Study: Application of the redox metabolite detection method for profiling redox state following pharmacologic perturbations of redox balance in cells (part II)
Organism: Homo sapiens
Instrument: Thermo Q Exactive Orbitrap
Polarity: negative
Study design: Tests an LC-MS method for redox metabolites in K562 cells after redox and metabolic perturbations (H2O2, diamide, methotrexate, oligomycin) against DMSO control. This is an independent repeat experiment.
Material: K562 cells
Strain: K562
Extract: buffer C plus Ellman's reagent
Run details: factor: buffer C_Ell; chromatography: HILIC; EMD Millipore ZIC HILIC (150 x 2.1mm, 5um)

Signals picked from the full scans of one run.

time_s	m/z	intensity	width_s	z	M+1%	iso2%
545	308.036	9.5e4	6	-	-	-
545	398.059	9.2e4	9	-	-	-
545	210.034	8.9e4	13	-	-	-
545	684.088	8.7e4	11	1	56	-
545	678.140	7.2e4	9	-	-	-
545	238.128	6.3e4	9	-	-	-
545	399.042	6.3e4	9	-	-	-
545	422.231	5.8e4	6	-	-	-
545	340.204	5.6e4	6	-	-	-
546	663.154	1.2e5	12	1	16	-
546	287.017	1.2e5	9	-	-	-
546	523.099	1.2e5	10	-	-	-
547	313.113	6.9e5	7	-	-	-
547	275.089	3.5e5	6	-	-	-
547	73.570	3.3e5	11	-	-	-
547	241.012	2.6e5	4	-	-	-
547	73.568	2.3e5	11	-	-	-
547	314.113	2.0e5	5	-	-	-
547	282.029	1.9e5	6	-	-	-
547	81.046	1.9e5	26	-	-	-
547	331.056	1.8e5	9	-	-	-
547	276.064	1.7e5	6	-	-	-
547	698.083	1.6e5	10	1	34	-
547	396.961	1.3e5	14	-	-	-
547	99.045	1.2e5	17	-	-	-
547	297.883	1.2e5	5	-	-	-
547	402.166	1.1e5	8	-	-	-
547	257.078	1.1e5	9	-	-	-
547	558.066	1.1e5	11	-	-	-
547	357.047	1.1e5	11	-	-	-
547	395.065	1.1e5	9	-	-	-
547	362.078	1.1e5	6	-	-	-
547	576.032	9.9e4	11	-	-	-
547	353.993	9.8e4	8	-	-	-
547	316.017	8.5e4	8	-	-	-
547	562.037	8.5e4	10	-	-	-
547	98.025	7.5e4	13	-	-	-
547	426.938	7.4e4	6	-	-	-
547	239.140	7.4e4	6	-	-	-
547	286.982	7.3e4	6	-	-	-
548	363.075	3.4e5	5	1	12	-
548	336.105	1.5e5	9	-	-	-
548	305.065	5.7e4	11	-	-	-
549	167.044	9.6e5	11	-	-	-
549	109.041	4.9e5	11	-	-	-
549	382.064	4.7e5	9	1	15	-
549	375.038	4.0e5	10	1	22	-
549	316.035	3.7e5	7	-	-	-
549	292.059	3.3e5	6	1	18	-
549	339.058	2.8e5	8	-	-	-
549	80.965	2.4e5	37	-	-	-
549	125.036	2.0e5	9	-	-	-
549	101.072	1.8e5	9	-	-	-
549	341.073	1.5e5	6	-	-	-
549	506.097	1.4e5	11	1	12	-
549	235.170	1.2e5	6	-	-	-
549	329.079	8.4e4	6	-	-	-
549	522.088	8.4e4	6	-	-	-
549	227.065	8.2e4	9	-	-	-
549	333.047	7.6e4	11	-	-	-
549	471.071	7.2e4	6	-	-	-
549	298.024	6.7e4	6	-	-	-
549	333.019	5.9e4	11	-	-	-
549	492.871	5.7e4	6	-	-	-
551	218.067	8.2e5	11	-	-	-
551	146.059	6.3e5	9	-	-	-
551	341.052	5.9e5	9	1	21	-
551	343.076	4.9e5	6	1	22	-
551	129.039	3.5e5	11	-	-	-
551	369.057	3.2e5	10	1	4	-
551	304.071	1.5e5	3	-	-	-
551	349.042	1.4e5	8	-	-	-
551	478.069	1.4e5	10	1	9	-
551	259.057	1.4e5	6	-	-	-
551	256.237	1.1e5	6	-	-	-
551	273.000	1.0e5	21	-	-	-
551	418.002	8.7e4	6	-	-	-
551	254.034	8.6e4	9	-	-	-
551	321.131	8.1e4	4	-	-	-
551	505.110	7.6e4	6	-	-	-
553	366.040	1.9e5	14	-	-	-
554	233.155	2.2e5	6	-	-	-
554	521.034	2.1e5	17	-	-	-
554	646.051	1.6e5	17	-	-	-
554	335.096	1.6e5	9	-	-	-
554	323.025	1.4e5	15	-	-	-
556	125.006	1.0e6	13	-	-	-
556	624.069	6.6e5	13	-	-	-
558	175.044	1.0e6	6	-	-	-
558	175.075	7.5e5	9	-	-	-
558	647.140	3.4e5	9	-	-	-
558	313.062	3.3e5	6	-	-	-
559	626.065	9.0e4	13	1	20	-
559	471.106	6.7e4	15	-	-	-
559	625.070	6.4e4	19	-	-	-
560	86.001	9.2e5	11	-	-	-
560	174.975	6.9e5	9	-	-	-
560	72.993	4.7e5	13	-	-	-
560	375.016	4.2e5	6	1	4	-
560	354.065	3.3e5	14	1	6	-
562	157.014	9.1e5	15	-	-	-
562	114.020	6.4e5	13	-	-	-
562	351.035	5.3e5	11	-	-	-
562	281.250	3.6e5	6	-	-	-
563	231.062	1.4e5	11	-	-	-
563	463.002	5.9e4	19	-	-	-
563	411.984	5.8e4	19	-	-	-
564	131.035	9.0e5	19	-	-	-
564	253.002	8.3e5	10	-	-	-
564	549.059	4.2e5	11	-	-	-
566	350.050	9.9e5	6	-	-	-
566	73.029	9.5e5	17	-	-	-
566	261.073	6.2e5	7	-	-	-
566	565.038	6.1e5	11	-	-	-
566	351.080	5.9e5	11	-	-	-
566	535.027	4.9e5	20	-	-	-
567	234.992	6.7e4	17	-	-	-
568	173.009	8.7e5	19	-	-	-
568	478.069	3.9e5	9	-	-	-
568	393.014	3.7e5	6	1	7	6
568	603.085	3.5e5	9	1	9	-
568	281.249	3.0e5	6	-	-	-
570	487.201	8.9e4	19	-	-	-
570	550.062	7.1e4	19	-	-	-
571	360.047	1.0e6	21	1	22	2
571	154.999	6.0e5	15	-	-	-
571	342.056	3.1e5	6	-	-	-
571	498.042	2.4e5	6	-	-	-
571	571.055	2.3e5	9	1	11	-
571	514.019	2.0e5	21	-	-	-
571	364.991	1.9e5	6	-	-	-
572	698.181	7.9e4	11	-	-	-
572	663.153	6.7e4	11	1	31	-
572	372.032	5.9e4	15	-	-	-
573	229.977	8.9e5	10	1	1	1
573	197.007	8.5e5	11	-	-	-
573	207.015	7.7e5	11	-	-	-
573	529.086	4.0e5	5	1	56	-
573	112.051	2.4e5	9	-	-	-
573	225.100	2.1e5	6	-	-	-
573	324.094	2.1e5	6	-	-	-
573	389.015	2.0e5	13	-	-	-
573	506.096	2.0e5	6	1	9	-
573	566.042	1.9e5	6	-	-	-
573	520.036	1.4e5	11	-	-	-
573	323.063	1.3e5	6	-	-	-
575	483.106	4.8e5	9	1	8	-
575	306.986	2.8e5	6	-	-	-
575	142.999	2.3e5	11	-	-	-
575	393.049	2.1e5	6	1	6	-
575	389.050	2.1e5	5	-	-	-
575	391.033	2.0e5	7	-	-	-
575	501.217	2.0e5	17	-	-	-
575	396.999	1.8e5	9	-	-	-
575	536.030	1.7e5	6	-	-	-
575	573.032	1.7e5	9	-	-	-
575	334.071	1.7e5	6	-	-	-
575	373.029	1.7e5	19	-	-	-
575	305.052	1.6e5	11	1	8	-
575	235.170	1.4e5	6	-	-	-
575	257.982	1.2e5	6	-	-	-
575	639.156	1.1e5	6	-	-	-
575	685.137	1.0e5	9	-	-	-
575	297.883	1.0e5	11	-	-	-
576	690.175	3.4e5	10	-	-	-
576	556.106	1.5e5	6	-	-	-
576	412.063	1.3e5	9	-	-	-
577	341.052	8.7e5	14	-	-	-
577	154.062	7.3e5	43	-	-	-
577	138.020	4.7e5	15	-	-	-
577	573.148	3.5e5	9	1	22	-
577	281.249	3.0e5	10	-	-	-
577	375.038	2.1e5	13	-	-	-
577	148.044	2.0e5	15	-	-	-
577	277.057	1.7e5	9	-	-	-
577	349.042	1.6e5	7	-	-	-
577	265.020	1.4e5	6	-	-	-
577	339.058	1.3e5	9	-	-	-
577	239.060	1.2e5	9	-	-	-
577	251.052	1.2e5	11	-	-	-
577	241.218	1.0e5	6	-	-	-
577	492.875	9.8e4	9	-	-	-
577	223.028	9.5e4	6	-	-	-
577	283.099	8.8e4	6	-	-	-
577	307.114	8.0e4	9	-	-	-
577	346.057	7.9e4	11	-	-	-
577	577.570	7.8e4	6	-	-	-
579	717.193	6.4e5	13	-	-	-
579	122.033	3.0e5	13	-	-	-
579	119.035	2.5e5	11	-	-	-
579	397.130	2.4e5	15	-	-	-
579	309.019	2.1e5	9	-	-	-
579	190.036	1.9e5	28	-	-	-
579	233.155	1.7e5	100	-	-	-
579	295.885	1.3e5	6	-	-	-
579	328.128	1.1e5	9	-	-	-
579	666.175	1.0e5	6	-	-	-
579	314.113	9.6e4	11	-	-	-
579	247.046	8.0e4	6	-	-	-
579	383.047	7.3e4	6	-	-	-
579	337.042	7.1e4	9	-	-	-
579	236.031	6.8e4	6	-	-	-
579	369.068	6.5e4	4	-	-	-
579	380.074	6.2e4	6	-	-	-
579	336.328	6.1e4	6	-	-	-
579	253.217	6.0e4	6	-	-	-
581	397.116	6.2e5	10	1	14	-
581	307.074	4.8e5	10	-	-	-
581	226.049	4.4e5	13	-	-	-
581	287.102	4.1e5	8	-	-	-
581	80.965	3.5e5	13	-	-	-
581	257.091	3.5e5	7	-	-	-
581	175.088	3.5e5	9	-	-	-
581	724.227	2.5e5	9	-	-	-
581	514.138	2.5e5	16	-	-	-
581	228.064	2.3e5	11	-	-	-
581	98.974	1.9e5	15	-	-	-
581	235.171	1.7e5	6	-	-	-
581	338.073	1.3e5	9	-	-	-
581	550.118	1.3e5	11	-	-	-
581	445.092	1.2e5	9	-	-	-
581	366.068	9.0e4	6	-	-	-
581	331.093	8.9e4	26	-	-	-
581	563.140	8.6e4	6	-	-	-
581	653.237	7.9e4	6	-	-	-
581	374.087	7.6e4	17	-	-	-
581	245.056	7.6e4	11	-	-	-
581	278.047	7.2e4	6	-	-	-
581	435.078	7.0e4	6	-	-	-
581	470.169	6.7e4	6	-	-	-
581	317.032	6.4e4	9	-	-	-
581	697.208	6.4e4	6	-	-	-
581	446.096	6.4e4	4	-	-	-
581	580.182	6.1e4	6	-	-	-
583	146.052	9.5e5	9	-	-	-
583	95.962	8.9e5	15	-	-	-
583	365.126	7.4e5	10	1	15	-
583	695.248	7.3e5	7	1	26	4
583	167.035	5.9e5	13	-	-	-
583	337.094	5.1e5	10	1	3	-
583	688.214	5.1e5	11	1	26	6
583	218.036	5.0e5	13	-	-	-
583	123.993	4.7e5	13	-	-	-
583	146.039	4.7e5	11	-	-	-
583	174.032	4.4e5	11	-	-	-
583	505.145	4.0e5	12	1	48	-
583	200.069	3.8e5	11	-	-	-
583	871.283	3.5e5	6	-	-	-
583	351.094	3.1e5	11	1	5	-
583	344.061	3.1e5	13	-	-	-
583	220.032	2.5e5	8	-	-	-
583	84.009	2.0e5	15	-	-	-
583	322.079	1.7e5	10	-	-	-
583	229.959	1.7e5	13	-	-	-
583	223.028	1.6e5	6	-	-	-
583	306.052	1.5e5	9	-	-	-
583	100.040	1.1e5	11	-	-	-
583	256.237	1.0e5	6	-	-	-
583	512.178	9.7e4	6	-	-	-
583	673.208	7.7e4	6	-	-	-
583	476.166	7.5e4	9	-	-	-
583	294.052	7.5e4	9	-	-	-
585	242.080	1.4e5	9	-	-	-
586	156.030	8.8e5	13	-	-	-
586	168.028	6.4e5	15	-	-	-
586	147.043	4.9e5	11	-	-	-
586	152.060	4.8e5	13	-	-	-
586	112.040	4.3e5	15	-	-	-
586	315.081	3.4e5	11	1	25	-
586	533.139	3.0e5	10	-	-	-
586	659.234	2.3e5	8	1	43	-
586	357.155	2.3e5	7	-	-	-
586	343.077	1.2e5	7	-	-	-
586	534.160	1.1e5	9	-	-	-
586	243.076	8.6e4	6	-	-	-
586	396.962	8.3e4	6	-	-	-
586	222.039	8.0e4	6	-	-	-
586	691.177	7.9e4	15	-	-	-
586	449.108	7.8e4	11	-	-	-
586	572.575	7.5e4	4	-	-	-
586	361.172	6.8e4	6	-	-	-
586	238.016	6.1e4	6	-	-	-
587	357.108	1.8e5	9	-	-	-
588	174.033	1.0e6	11	-	-	-
588	131.083	9.5e5	13	-	-	-
588	143.108	7.0e5	54	-	-	-
588	174.089	6.9e5	13	-	-	-
588	351.076	5.7e5	12	1	20	-
588	481.040	3.7e5	14	-	-	-
588	118.051	1.3e5	30	-	-	-
588	333.019	1.2e5	6	-	-	-
588	239.060	8.6e4	11	-	-	-
588	362.994	8.2e4	6	-	-	-
588	275.013	8.0e4	11	-	-	-
588	282.252	6.4e4	9	-	-	-
590	227.202	1.9e5	74	-	-	-
590	161.009	1.6e5	56	-	-	-
590	249.150	7.1e4	6	-	-	-
590	307.115	6.6e4	11	-	-	-
590	312.086	5.7e4	17	-	-	-
590	371.067	5.7e4	6	-	-	-
591	300.049	1.5e5	12	-	-	-
591	353.054	8.0e4	14	-	-	-
592	381.543	2.9e5	7	2	28	-
592	171.139	2.7e5	554	-	-	-
592	869.193	2.4e5	11	-	-	-
592	343.092	1.8e5	9	-	-	-
592	145.051	1.1e5	19	-	-	-
592	284.054	8.4e4	11	-	-	-
592	342.557	8.3e4	16	-	-	-
592	98.967	7.9e4	11	-	-	-
592	76.238	7.9e4	11	-	-	-
592	323.063	7.8e4	13	-	-	-
592	334.126	7.3e4	11	-	-	-
592	253.218	6.3e4	6	-	-	-
592	226.018	6.3e4	6	-	-	-
592	269.249	6.2e4	6	-	-	-
592	277.145	6.1e4	6	-	-	-
592	537.022	5.9e4	30	-	-	-
592	270.073	5.6e4	11	-	-	-
594	267.072	8.5e5	10	1	6	-
594	375.038	4.3e5	12	-	-	-
594	160.062	4.0e5	11	-	-	-
594	688.123	2.1e5	13	1	24	-
594	503.024	2.1e5	9	-	-	-
594	315.097	1.9e5	12	-	-	-
594	360.047	1.8e5	9	1	7	-
594	443.105	1.4e5	8	-	-	-
594	308.063	1.4e5	11	-	-	-
594	862.159	1.4e5	9	-	-	-
594	374.042	1.3e5	13	-	-	-
594	210.034	1.3e5	11	-	-	-
594	342.055	1.1e5	12	-	-	-
594	151.994	1.1e5	28	-	-	-
594	481.542	1.1e5	11	2	56	-
594	301.066	1.0e5	7	-	-	-
594	175.051	9.4e4	9	-	-	-
594	487.127	8.1e4	11	-	-	-
594	541.002	7.8e4	13	-	-	-
594	326.043	6.7e4	11	-	-	-
594	220.147	5.9e4	11	-	-	-
594	530.104	5.7e4	13	-	-	-
594	473.081	5.7e4	18	-	-	-
595	687.128	5.3e5	13	-	-	-
596	174.017	9.9e5	21	-	-	-
596	368.056	8.1e5	19	1	23	5
596	525.037	7.8e5	14	1	19	10
596	137.041	4.0e5	11	-	-	-
596	115.077	4.0e5	247	-	-	-
596	412.065	3.9e5	11	1	17	-
596	123.999	3.6e5	26	-	-	-
596	226.084	3.4e5	13	-	-	-
596	197.057	3.3e5	15	-	-	-
596	260.071	3.3e5	10	1	21	-
596	391.033	3.1e5	15	-	-	-
596	286.051	2.0e5	11	-	-	-
596	108.004	2.0e5	30	-	-	-
596	214.084	1.9e5	13	-	-	-
596	168.082	1.7e5	178	-	-	-
596	199.991	1.6e5	21	-	-	-
596	81.046	1.6e5	69	-	-	-
596	297.048	1.5e5	182	-	-	-
596	330.045	1.5e5	8	-	-	-
596	393.049	1.3e5	15	-	-	-
596	142.999	1.3e5	13	-	-	-
596	198.986	1.2e5	9	-	-	-
596	389.013	1.1e5	14	-	-	-
596	202.036	1.1e5	9	-	-	-
596	125.766	1.1e5	13	-	-	-
596	105.997	1.1e5	13	-	-	-
596	628.073	1.0e5	9	-	-	-
596	337.079	9.7e4	10	-	-	-
596	116.072	9.6e4	65	-	-	-
596	491.128	7.6e4	12	-	-	-
596	350.049	7.5e4	6	-	-	-
596	371.084	7.3e4	6	-	-	-
596	254.079	6.6e4	13	-	-	-
596	371.067	6.3e4	6	-	-	-
596	503.353	6.1e4	6	-	-	-
597	354.073	2.1e5	12	-	-	-
597	287.050	1.1e5	9	-	-	-
598	75.009	6.9e5	15	-	-	-
598	675.073	6.8e5	9	1	23	9
598	154.012	2.6e5	13	-	-	-
598	459.066	2.1e5	14	-	-	-
598	708.107	1.5e5	13	-	-	-
598	197.981	1.5e5	15	-	-	-
598	154.004	1.5e5	11	-	-	-
598	503.005	1.3e5	12	-	-	-
598	189.004	1.0e5	11	-	-	-
598	251.052	1.0e5	13	-	-	-
598	205.529	9.5e4	9	-	-	-
598	192.989	9.3e4	9	-	-	-
598	320.063	9.0e4	11	-	-	-
598	110.025	8.7e4	9	-	-	-
598	390.037	7.4e4	12	-	-	-
598	503.115	7.1e4	11	-	-	-
598	335.062	6.5e4	13	-	-	-
598	326.027	6.0e4	9	-	-	-
600	363.034	3.8e5	13	1	17	19
